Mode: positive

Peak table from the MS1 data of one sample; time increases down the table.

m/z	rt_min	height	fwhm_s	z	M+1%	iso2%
141.960	4.54	9.1e1	50	-	-	-
440.103	4.54	7.6e1	2	-	-	-
225.147	4.54	6.3e1	3	-	-	-
111.983	4.54	3.5e1	9	-	-	-
207.137	4.55	1.2e2	3	-	-	-
441.108	4.55	4.3e1	2	-	-	-
528.044	4.58	7.1e1	4	-	-	-
528.039	4.59	8.1e1	5	-	-	-
632.066	4.59	7.9e1	4	1	49	-
674.096	4.60	6.6e1	3	1	39	-
961.353	4.63	5.0e1	5	-	-	-
503.181	4.63	7.0e1	5	-	-	-
154.988	4.65	3.9e1	5	-	-	-
609.167	4.67	3.4e1	3	-	-	-
219.101	4.68	8.9e1	3	-	-	-
576.116	4.68	3.5e1	3	-	-	-
783.294	4.69	3.7e1	4	-	-	-
237.112	4.74	7.6e1	4	-	-	-
343.114	4.76	3.2e1	3	-	-	-
355.110	4.79	7.6e1	6	-	-	-
441.122	4.79	5.2e1	4	-	-	-
325.105	4.79	4.2e1	6	1	24	-
143.040	4.79	3.7e1	23	-	-	-
141.959	4.80	6.7e1	9	1	12	-
229.976	4.86	7.5e1	6	-	-	-
392.036	4.87	1.4e2	4	-	-	-
512.193	4.87	1.2e2	4	-	-	-
363.063	4.87	1.1e2	4	-	-	-
1385.243	4.87	1.1e2	3	1	64	40
209.071	4.87	1.0e2	7	-	-	-
229.974	4.87	7.5e1	9	-	-	-
412.002	4.87	7.1e1	4	-	-	-
426.151	4.87	6.7e1	3	-	-	-
383.108	4.87	6.5e1	4	-	-	-
327.065	4.87	6.4e1	4	-	-	-
1143.164	4.87	4.7e1	3	-	-	-
439.995	4.87	3.9e1	4	1	29	-
696.142	4.87	3.6e1	4	-	-	-
517.122	4.88	1.2e2	5	1	27	-
679.128	4.88	1.2e2	5	1	68	-
633.089	4.88	1.0e2	4	-	-	-
719.088	4.88	9.3e1	4	-	-	-
1073.124	4.88	9.0e1	4	-	-	-
1414.189	4.88	7.4e1	4	-	-	-
513.078	4.88	7.0e1	8	-	-	-
413.008	4.88	6.8e1	3	-	-	-
619.051	4.88	6.2e1	3	1	39	-
733.067	4.88	5.9e1	4	-	-	-
324.077	4.88	5.5e1	2	-	-	-
545.108	4.88	5.4e1	5	-	-	-
665.118	4.88	4.9e1	4	-	-	-
601.038	4.88	4.9e1	3	-	-	-
700.615	4.88	4.4e1	2	-	-	-
1038.233	4.88	4.4e1	4	-	-	-
1413.197	4.88	4.2e1	3	-	-	-
367.008	4.88	3.5e1	4	-	-	-
664.110	4.88	3.3e1	2	-	-	-
1072.132	4.88	3.2e1	2	-	-	-
513.069	4.89	8.5e1	5	-	-	-
339.066	4.89	8.3e1	4	-	-	-
1059.123	4.89	7.8e1	4	-	-	-
527.087	4.89	6.9e1	4	-	-	-
351.010	4.89	5.8e1	4	-	-	-
739.069	4.89	5.6e1	5	-	-	-
350.003	4.90	1.3e2	6	-	-	-
331.115	4.90	3.6e1	5	-	-	-
825.299	4.90	3.8e1	5	-	-	-
436.176	4.91	1.1e2	4	-	-	-
441.124	4.91	6.4e1	4	-	-	-
239.091	4.91	5.7e1	3	-	-	-
450.189	4.91	3.6e1	3	-	-	-
251.186	4.92	5.6e1	6	-	-	-
890.066	4.94	5.0e1	6	1	55	-
549.992	4.94	3.3e1	3	-	-	-
254.084	4.95	8.2e1	3	1	15	-
416.126	4.95	7.3e1	4	-	-	-
860.109	4.95	3.5e1	4	-	-	-
372.121	4.96	7.5e1	4	1	30	-
342.082	4.96	6.1e1	3	-	-	-
132.048	4.96	5.9e1	3	-	-	-
739.062	4.96	3.4e1	2	-	-	-
363.064	4.96	1.2e2	4	1	21	-
706.113	4.96	8.2e1	4	-	-	-
719.078	4.96	8.2e1	5	-	-	-
397.004	4.96	7.6e1	3	-	-	-
699.168	4.96	5.7e1	4	-	-	-
947.256	4.96	4.1e1	5	-	-	-
398.997	4.97	3.5e1	3	-	-	-
731.105	4.97	3.3e1	3	-	-	-
176.066	4.98	9.4e1	3	-	-	-
383.113	4.98	3.4e1	2	-	-	-
182.975	4.99	3.3e1	3	-	-	-
102.016	5.01	4.0e1	4	-	-	-
176.112	5.05	4.9e1	4	-	-	-
102.012	5.05	3.9e1	7	-	-	-
191.033	5.07	3.7e1	5	-	-	-
182.189	5.08	8.4e1	5	-	-	-
141.961	5.09	7.3e1	6	-	-	-
130.009	5.09	6.8e1	22	-	-	-
191.143	5.12	8.2e1	5	-	-	-
209.156	5.12	3.4e1	5	-	-	-
133.102	5.12	4.2e1	5	-	-	-
237.112	5.18	6.0e1	5	-	-	-
384.144	5.19	6.5e1	4	-	-	-
154.987	5.19	5.0e1	11	-	-	-
222.097	5.20	1.2e2	4	-	-	-
124.113	5.20	3.6e1	4	-	-	-
238.095	5.21	5.0e1	5	-	-	-
400.141	5.22	5.7e1	5	-	-	-
111.984	5.23	4.1e1	19	-	-	-
141.960	5.25	7.6e1	11	-	-	-
747.293	5.29	4.6e1	3	-	-	-
237.108	5.31	7.0e1	6	-	-	-
839.303	5.34	8.2e1	6	-	-	-
823.301	5.36	3.5e1	5	-	-	-
112.016	5.36	3.3e1	21	-	-	-
624.212	5.40	4.4e1	6	-	-	-
592.165	5.41	9.1e1	5	1	49	-
577.162	5.41	7.4e1	5	-	-	-
1202.348	5.41	5.2e1	2	-	-	-
467.087	5.41	3.5e1	5	-	-	-
610.184	5.42	3.7e1	3	-	-	-
102.013	5.45	5.6e1	34	-	-	-
143.041	5.50	3.4e1	18	-	-	-
610.190	5.51	5.1e1	6	-	-	-
154.988	5.54	4.1e1	3	-	-	-
113.964	5.59	1.4e2	384	-	-	-
186.957	5.59	8.4e1	63	-	-	-
442.084	5.64	4.2e1	6	-	-	-
154.990	5.68	5.0e1	11	-	-	-
575.159	5.70	8.6e1	9	-	-	-
202.123	5.71	5.7e1	5	-	-	-
777.308	5.72	5.4e1	6	-	-	-
665.260	5.72	3.9e1	8	-	-	-
207.157	5.72	3.7e1	5	-	-	-
592.160	5.72	6.4e1	6	-	-	-
603.261	5.73	5.6e1	8	1	40	22
309.222	5.74	4.4e1	6	-	-	-
111.984	5.74	3.7e1	19	-	-	-
809.298	5.75	4.6e1	9	-	-	-
207.061	5.78	3.7e1	2	-	-	-
154.987	5.83	4.1e1	6	-	-	-
111.980	5.86	3.3e1	6	-	-	-
434.071	5.89	3.2e1	3	-	-	-
398.157	5.89	1.2e2	7	-	-	-
532.036	5.89	6.6e1	6	-	-	-
414.152	5.90	8.1e1	5	-	-	-
451.064	5.90	7.2e1	5	-	-	-
532.028	5.90	6.5e1	4	-	-	-
202.125	5.90	6.2e1	5	-	-	-
422.114	5.90	3.6e1	5	-	-	-
218.104	5.90	3.4e1	5	-	-	-
202.123	5.91	6.2e1	3	1	24	18
252.107	5.94	7.9e1	9	-	-	-
414.157	5.94	6.6e1	5	-	-	-
128.950	6.01	7.8e1	11	-	-	-
154.986	6.01	4.5e1	7	1	11	-
102.013	6.03	4.8e1	38	-	-	-
369.114	6.04	3.8e1	4	-	-	-
186.958	6.05	1.0e2	8	-	-	-
154.990	6.08	4.2e1	7	-	-	-
111.983	6.12	3.6e1	35	-	-	-
141.960	6.24	8.4e1	154	-	-	-
575.159	6.24	7.7e1	15	-	-	-
186.959	6.32	8.8e1	3	-	-	-
543.197	6.32	4.1e1	5	-	-	-
154.992	6.32	3.2e1	5	-	-	-
159.967	6.33	3.3e1	20	-	-	-
186.957	6.38	9.6e1	25	-	-	-
158.003	6.43	1.3e2	440	-	-	-
186.956	6.54	1.0e2	29	-	-	-
154.988	6.54	5.3e1	13	-	-	-
159.968	6.54	3.6e1	7	-	-	-
182.976	6.55	4.1e1	8	-	-	-
143.040	6.55	3.3e1	10	-	-	-
111.985	6.56	4.2e1	8	-	-	-
111.981	6.60	3.3e1	4	-	-	-
154.991	6.68	4.6e1	3	-	-	-
182.973	6.69	3.9e1	6	-	-	-
182.970	6.71	4.4e1	4	-	-	-
154.989	6.72	4.8e1	11	-	-	-
182.976	6.89	3.9e1	9	-	-	-
159.965	6.90	3.3e1	6	-	-	-
102.014	6.97	5.2e1	50	-	-	-
130.967	7.10	1.2e2	219	-	-	-
169.980	7.20	3.4e1	7	-	-	-
111.983	7.20	4.9e1	32	-	-	-
159.966	7.24	3.2e1	13	-	-	-
186.957	7.25	1.1e2	59	-	-	-
154.990	7.29	4.7e1	13	-	-	-
169.981	7.31	3.3e1	6	-	-	-
226.178	7.33	3.2e1	5	-	-	-
102.013	7.36	4.5e1	9	-	-	-
169.979	7.43	3.4e1	16	-	-	-
112.016	7.47	5.5e1	72	-	-	-
115.967	7.48	3.2e1	21	-	-	-
159.966	7.50	3.3e1	17	-	-	-
154.989	7.55	5.5e1	31	-	-	-
102.013	7.60	5.4e1	32	-	-	-
169.977	7.62	3.5e1	20	-	-	-
